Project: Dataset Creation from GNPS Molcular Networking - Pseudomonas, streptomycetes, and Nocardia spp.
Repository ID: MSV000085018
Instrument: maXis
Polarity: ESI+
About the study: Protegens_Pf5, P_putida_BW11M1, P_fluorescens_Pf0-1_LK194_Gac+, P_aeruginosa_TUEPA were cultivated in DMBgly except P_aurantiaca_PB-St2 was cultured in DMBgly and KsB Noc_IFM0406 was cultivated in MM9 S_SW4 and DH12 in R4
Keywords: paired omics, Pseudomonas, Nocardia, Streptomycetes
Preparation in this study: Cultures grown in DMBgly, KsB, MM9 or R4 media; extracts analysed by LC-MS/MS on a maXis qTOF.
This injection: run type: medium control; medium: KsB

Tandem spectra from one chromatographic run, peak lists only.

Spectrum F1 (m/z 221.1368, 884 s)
67.0543 56.2; 71.0861 52.2; 81.0336 30.3; 81.0701 62.6; 83.0857 41.2;
91.0536 42.0; 93.0704 33.3; 95.0854 46.6; 99.0811 28.5; 109.1013 34.6;
111.0803 32.3; 121.1011 42.8; 131.0013 80.2; 149.0123 58.8; 177.0496 91.6;
195.0869 42.0; 201.0621 36.4; 202.0307 32.8; 204.1034 30.5; 204.1401 33.6;
205.0889 29.0; 207.0553 73.3; 213.0979 100.0; 215.0775 96.9; 216.0789 48.1;
219.0587 46.8; 219.1221 56.8; 219.1862 30.5

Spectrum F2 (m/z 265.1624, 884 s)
217.0759 4.3; 222.1244 16.2; 223.1280 3.1; 245.0714 30.1; 246.0750 7.2;
263.0819 100.0

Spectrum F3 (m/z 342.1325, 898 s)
91.0543 100.0; 92.0579 7.6; 101.0421 7.8; 159.1160 6.1; 181.1010 15.0;
193.1047 14.9; 250.0718 6.3; 342.1347 37.6

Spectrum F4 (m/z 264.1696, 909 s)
131.0025 3.1; 192.0770 3.9; 193.0850 5.9; 208.1087 100.0; 209.1117 13.5;
219.1747 17.4; 220.1772 4.3; 222.1243 6.8; 264.1709 25.8

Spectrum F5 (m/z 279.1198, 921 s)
67.0543 3.9; 81.0698 4.6; 93.0692 4.4; 95.0851 5.5; 131.0019 7.5;
205.0755 5.7; 233.0715 31.2; 234.0733 5.9; 251.0820 100.0; 252.0845 17.7;
261.1004 3.3; 279.1205 13.3

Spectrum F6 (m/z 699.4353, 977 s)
73.0283 3.5; 89.0599 8.2; 133.0860 4.2; 353.2293 10.1; 367.1803 15.5;
368.1828 3.5; 369.1957 100.0; 370.1992 20.5; 371.2004 3.8; 387.2063 75.0;
388.2097 18.0; 699.4352 3.9

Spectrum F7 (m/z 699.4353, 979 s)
89.0597 8.7; 133.0860 3.7; 353.2303 9.2; 367.1802 12.9; 368.1837 3.5;
369.1957 100.0; 370.1992 21.2; 371.2000 3.4; 373.1933 3.2; 387.2064 80.7;
388.2098 15.8; 699.4366 3.8

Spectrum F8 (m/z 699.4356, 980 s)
89.0598 10.2; 133.0862 4.3; 353.2297 8.4; 367.1811 11.8; 368.1844 3.3;
369.1956 100.0; 370.1988 20.3; 371.2012 3.4; 373.1938 3.1; 387.2063 83.9;
388.2094 18.5; 389.2119 3.1; 699.4363 4.4

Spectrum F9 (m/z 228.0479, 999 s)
86.0968 2.0; 184.0759 6.8; 184.1124 8.0; 200.0536 4.2; 212.1073 59.2;
213.1105 7.8; 228.0482 100.0

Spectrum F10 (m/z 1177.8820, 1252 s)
339.2684 6.8; 357.2791 100.0; 358.2823 52.4; 359.2855 7.5; 375.2895 38.9;
376.2930 11.1; 393.3003 4.4

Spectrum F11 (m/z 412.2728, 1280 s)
195.1385 5.3; 215.1797 5.4; 221.1544 4.4; 229.1958 3.0; 243.2112 5.3;
247.1704 4.3; 261.1852 3.4; 275.2010 4.2; 321.2582 5.6; 339.2693 11.0;
357.2795 100.0; 358.2827 10.4

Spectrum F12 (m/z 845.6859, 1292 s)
113.0964 4.7; 241.1956 3.2; 253.1958 3.8; 351.3052 50.8; 352.3088 14.0;
369.3158 100.0; 370.3193 28.7; 371.3226 4.5; 387.3265 37.5; 388.3298 11.8;
397.3102 4.7; 415.3207 3.1; 529.3738 3.5

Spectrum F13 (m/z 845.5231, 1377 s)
104.1069 0.5; 496.3401 1.2; 518.3210 0.7; 529.3732 1.7; 845.5245 100.0

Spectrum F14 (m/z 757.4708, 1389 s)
228.9698 0.7; 757.4723 100.0

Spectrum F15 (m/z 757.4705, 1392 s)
757.4718 100.0; 757.7887 2.1

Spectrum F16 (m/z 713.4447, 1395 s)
575.5046 0.6; 713.4456 100.0

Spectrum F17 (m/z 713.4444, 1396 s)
713.4456 100.0; 713.7538 2.5

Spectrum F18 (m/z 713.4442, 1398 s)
713.4456 100.0; 713.7539 2.6

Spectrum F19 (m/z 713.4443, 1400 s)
713.4461 100.0; 713.7544 2.6

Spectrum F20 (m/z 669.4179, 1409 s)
669.4194 100.0; 669.7191 2.5

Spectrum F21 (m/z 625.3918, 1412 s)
625.3928 100.0; 625.6815 2.5

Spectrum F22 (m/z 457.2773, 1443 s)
95.0859 0.9; 119.0860 0.6; 121.1014 0.6; 175.1481 0.6; 185.1337 0.6;
187.1489 1.2; 189.1644 0.9; 201.1643 1.0; 203.1795 0.6; 205.1597 0.7;
219.1045 0.7; 310.1592 0.5; 313.1630 1.9; 393.3148 0.5; 411.3257 0.6;
454.2946 1.6; 455.2957 0.9; 455.3116 0.9; 457.2780 100.0

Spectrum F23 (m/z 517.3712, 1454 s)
86.0963 1.0; 104.1071 9.6; 184.0736 21.5; 339.2918 0.8; 479.3152 1.5;
504.3460 1.4; 517.3722 100.0

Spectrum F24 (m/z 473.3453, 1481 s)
427.3035 1.2; 473.3458 100.0

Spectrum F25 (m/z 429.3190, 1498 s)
383.2778 3.3; 384.2819 0.7; 429.3197 100.0

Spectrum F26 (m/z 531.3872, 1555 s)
191.9896 0.7; 192.9967 3.6; 229.1992 1.0; 311.2020 3.9; 312.2056 1.2;
360.1771 3.4; 361.1847 19.8; 362.1878 5.3; 363.1821 2.7; 364.1834 0.6;
529.3730 7.5; 531.3875 100.0

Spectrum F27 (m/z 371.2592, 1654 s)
72.0445 3.3; 91.0551 3.1; 101.0424 4.4; 202.0641 26.2; 203.0718 100.0;
204.0751 10.3; 205.0671 4.2; 215.1806 4.8; 226.2172 3.7; 309.2579 5.8;
371.2598 36.1

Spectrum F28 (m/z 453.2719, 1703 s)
71.0604 3.7; 71.0856 11.3; 130.0287 4.6; 148.0395 100.0; 149.0430 9.5;
409.3481 4.9

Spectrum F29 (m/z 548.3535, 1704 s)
217.1626 7.4; 227.1834 4.2; 245.1939 10.6; 289.2202 45.6; 290.2235 6.5;
307.2308 100.0; 308.2340 14.4; 548.3547 28.7

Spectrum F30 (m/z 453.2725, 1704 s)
71.0604 4.5; 71.0855 11.8; 91.0544 4.4; 130.0289 4.8; 148.0396 100.0;
149.0434 8.4; 260.1660 3.5; 409.3495 6.0; 453.2728 4.2

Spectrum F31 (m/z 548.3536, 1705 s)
217.1627 7.2; 227.1835 4.4; 245.1941 10.9; 289.2203 45.0; 290.2235 6.4;
307.2308 100.0; 308.2342 14.3; 548.3547 37.0

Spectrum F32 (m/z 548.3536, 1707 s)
217.1627 7.6; 227.1834 4.1; 245.1939 10.4; 289.2202 45.4; 290.2234 6.9;
307.2308 100.0; 308.2340 14.1; 333.2465 3.1; 548.3547 36.3

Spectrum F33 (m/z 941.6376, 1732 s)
87.0438 0.7; 89.0597 1.6; 99.0806 0.7; 101.0601 0.6; 103.0760 1.1;
115.0754 1.0; 117.0917 1.3; 133.0861 1.5; 161.1181 0.5; 175.1344 0.5;
229.1986 0.7; 395.3130 0.7; 557.4022 0.8; 573.3989 1.5; 941.6397 100.0

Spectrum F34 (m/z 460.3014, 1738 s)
71.0857 3.6; 85.1010 4.5; 89.0599 14.9; 91.0542 4.2; 133.0855 5.5;
212.2383 6.6; 366.4104 21.1; 367.4139 8.3; 457.3510 42.5; 457.4460 5.8;
458.3551 16.0; 458.4732 100.0; 460.3020 88.9

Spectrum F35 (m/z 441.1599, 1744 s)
95.0856 5.8; 109.1009 4.1; 121.1012 3.4; 149.1326 3.5; 175.1496 3.1;
177.0294 8.5; 177.1642 51.3; 178.1679 6.6; 189.1644 13.3; 191.1797 3.1;
201.1646 3.8; 203.1800 19.4; 233.0918 100.0; 234.0954 8.5; 249.0692 24.6;
249.1857 3.3; 329.0350 3.9; 379.3377 3.6; 438.4012 4.2

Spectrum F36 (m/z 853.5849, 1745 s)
59.0491 0.5; 89.0598 0.9; 103.0756 0.6; 117.0917 0.7; 133.0867 0.7;
233.0924 0.5; 427.2467 0.5; 437.3962 0.9; 441.1610 1.9; 469.3515 0.5;
853.5872 100.0

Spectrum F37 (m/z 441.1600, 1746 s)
95.0858 5.5; 109.1015 3.7; 121.1014 4.6; 149.1330 3.0; 177.0288 9.7;
177.1642 29.5; 178.1673 4.3; 189.1642 9.3; 191.1802 3.2; 203.1798 12.3;
233.0919 100.0; 234.0954 9.0; 249.0690 22.3; 329.0355 3.2; 438.4010 5.3;
439.3401 4.4

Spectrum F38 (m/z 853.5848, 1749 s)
89.0598 1.3; 103.0754 0.7; 117.0906 0.8; 133.0863 0.8; 409.2928 0.9;
412.2850 1.2; 469.3517 0.9; 853.5866 100.0

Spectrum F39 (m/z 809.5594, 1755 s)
89.0600 1.0; 103.0757 0.6; 117.0916 0.7; 133.0859 0.6; 389.2663 0.6;
399.2009 0.8; 809.5609 100.0

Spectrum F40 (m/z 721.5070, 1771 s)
89.0602 0.8; 133.0863 0.6; 211.1446 17.4; 212.1477 2.3; 289.2168 2.0;
307.2279 1.0; 441.3350 1.1; 721.5084 100.0

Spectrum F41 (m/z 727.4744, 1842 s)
89.0597 0.8; 229.1989 1.0; 347.2198 8.1; 348.2233 1.8; 403.2463 6.1;
404.2495 1.4; 427.2459 0.6; 699.4803 0.6; 727.4761 100.0

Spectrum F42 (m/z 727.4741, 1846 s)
347.2198 7.1; 348.2230 1.5; 387.3659 1.0; 403.2458 5.4; 404.2495 1.1;
427.2458 0.7; 699.4816 1.0; 727.4761 100.0

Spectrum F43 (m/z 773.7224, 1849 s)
219.1779 4.3; 387.3658 100.0; 388.3690 48.7; 389.3676 11.3

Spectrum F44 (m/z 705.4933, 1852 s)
165.1277 7.0; 191.1435 3.2; 251.1646 3.9; 261.2216 17.5; 262.2250 3.3;
271.2057 3.8; 287.2012 8.3; 289.2165 100.0; 290.2199 22.0; 291.2305 5.0;
307.2271 56.5; 308.2307 11.7; 345.2428 6.3; 363.2533 20.5; 364.2567 5.3;
381.2638 8.7; 669.4729 8.2; 670.4764 4.1

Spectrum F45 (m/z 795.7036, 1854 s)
387.3661 11.6; 388.3697 3.4; 409.3478 100.0; 410.3514 31.1; 411.3503 7.4

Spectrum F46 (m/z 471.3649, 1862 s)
71.0856 0.6; 88.0758 7.8; 167.9936 0.6; 219.1779 1.4; 307.2303 0.7;
387.3659 13.6; 388.3700 2.7; 471.3661 100.0

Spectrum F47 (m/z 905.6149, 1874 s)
89.0598 1.0; 103.0752 0.6; 117.0910 0.8; 133.0859 0.9; 387.3659 10.5;
388.3694 2.0; 517.4443 0.7; 519.4391 1.7; 520.4412 0.6; 521.2561 2.1;
522.2587 0.7; 523.3615 5.3; 524.3641 1.6; 525.4130 0.5; 529.3727 0.6;
905.6178 100.0

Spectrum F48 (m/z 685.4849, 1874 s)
115.1118 2.4; 219.1781 2.1; 263.2042 5.5; 289.2169 1.8; 296.2955 2.2;
305.2519 4.3; 309.2430 1.9; 387.3660 60.0; 388.3694 24.5; 389.3671 6.8;
685.4865 100.0

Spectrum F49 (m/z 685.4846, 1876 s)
219.1784 2.9; 263.2044 6.1; 305.2513 4.6; 387.3660 80.0; 388.3695 34.0;
389.3680 8.3; 685.4869 100.0

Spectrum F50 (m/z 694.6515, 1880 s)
219.1780 3.6; 308.2950 100.0; 309.2985 24.1; 387.3658 89.7; 388.3693 27.1;
389.3675 6.1

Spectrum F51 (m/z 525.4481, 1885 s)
192.9966 3.6; 206.1035 1.6; 289.2172 0.6; 307.2271 1.2; 353.2303 0.7;
360.1768 0.9; 361.1846 17.8; 362.1880 2.1; 381.2617 0.8; 523.3606 1.6;
525.4494 100.0
